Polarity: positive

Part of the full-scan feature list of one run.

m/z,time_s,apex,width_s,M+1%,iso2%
313.291,449,1.9e1,3,-,-
112.952,449,1.4e1,3,-,-
130.968,450,6.9e1,4,-,-
147.127,450,6.6e1,3,-,-
112.016,450,4.5e1,11,-,-
100.507,450,2.0e1,7,-,-
112.520,450,9.5e0,5,-,-
128.954,451,6.9e1,9,-,-
139.987,451,2.2e1,6,-,-
148.122,451,8.8e0,4,-,-
447.274,451,7.1e0,3,-,-
125.981,451,6.2e0,4,-,-
391.266,451,6.1e0,4,-,-
165.135,451,7.7e1,8,-,-
147.122,451,5.9e1,7,-,-
113.018,451,9.1e0,5,-,-
141.966,452,6.4e1,6,-,-
251.124,452,1.9e1,4,-,-
294.133,452,6.1e0,2,-,-
117.963,453,8.1e0,7,-,-
123.120,453,1.0e1,6,-,-
151.124,454,1.7e1,2,-,-
176.974,454,9.1e0,6,-,-
267.073,454,4.2e1,6,-,-
366.159,455,9.7e1,3,-,-
266.067,455,8.8e1,8,-,-
149.138,455,8.6e1,7,-,-
717.425,455,8.0e1,4,-,-
387.174,455,7.5e1,5,-,-
296.241,455,7.2e1,4,-,-
278.232,455,5.8e1,5,-,-
121.103,455,8.1e0,7,-,-
112.527,455,7.1e0,5,-,-
196.144,455,4.1e1,7,-,-
255.071,455,7.1e0,5,-,-
266.070,456,8.8e1,8,-,-
151.115,456,2.0e1,3,-,-
167.143,456,1.8e1,3,-,-
141.965,457,5.9e1,3,-,-
114.974,457,1.1e1,4,-,-
128.957,457,6.5e1,3,-,-
119.088,460,2.3e1,8,-,-
1461.516,460,1.9e1,4,-,-
105.071,460,1.4e1,4,-,-
197.160,461,7.1e1,8,-,-
111.987,461,2.7e1,4,-,-
269.090,462,9.0e1,4,-,-
141.959,462,3.5e1,5,-,-
172.003,462,1.9e1,6,-,-
125.979,462,5.1e0,5,-,-
154.994,462,2.0e1,3,-,-
112.521,462,7.1e0,8,-,-
1707.716,462,6.1e0,5,-,-
101.070,463,6.1e0,6,-,-
115.972,464,1.8e1,7,-,-
111.521,464,1.4e1,10,-,-
121.108,464,8.6e0,4,-,-
1704.683,464,5.1e0,6,-,-
135.122,464,1.4e1,3,-,-
113.967,465,8.3e1,99,-,-
126.970,465,8.7e0,4,-,-
140.957,465,7.1e0,4,-,-
112.960,467,1.8e1,7,-,-
154.989,468,2.2e1,5,-,-
131.963,468,5.1e0,4,-,-
313.281,469,2.0e1,5,-,-
112.522,470,1.4e1,5,-,-
159.969,470,1.7e1,7,-,-
311.260,471,4.8e0,5,-,-
141.962,471,6.2e1,9,-,-
186.963,471,5.5e1,7,-,-
142.985,471,9.1e0,3,-,-
147.962,471,7.1e0,4,-,-
102.032,472,5.4e0,5,-,-
112.022,472,5.0e1,5,-,-
111.985,472,2.9e1,4,-,-
182.986,472,2.1e1,4,-,-
303.890,473,1.7e1,4,-,-
171.992,473,1.3e1,5,-,-
165.999,473,9.1e0,2,-,-
163.096,473,3.0e0,4,-,-
143.973,474,1.2e1,5,-,-
607.319,475,3.8e1,4,-,-
110.020,475,3.5e1,5,-,-
176.973,475,9.1e0,4,-,-
679.255,475,8.1e0,6,-,-
113.021,475,8.0e0,3,-,-
301.263,476,4.1e1,6,-,-
115.960,476,2.1e1,4,-,-
113.969,476,8.8e1,8,-,-
112.018,476,4.7e1,23,-,-
137.990,477,8.1e0,3,-,-
111.980,478,2.9e1,7,-,-
145.936,478,1.8e1,8,-,-
186.966,479,6.3e1,5,-,-
299.236,479,1.1e1,4,-,-
137.998,479,7.1e0,4,-,-
131.975,479,5.3e0,3,-,-
128.955,481,7.5e1,27,-,-
110.024,481,3.1e1,8,-,-
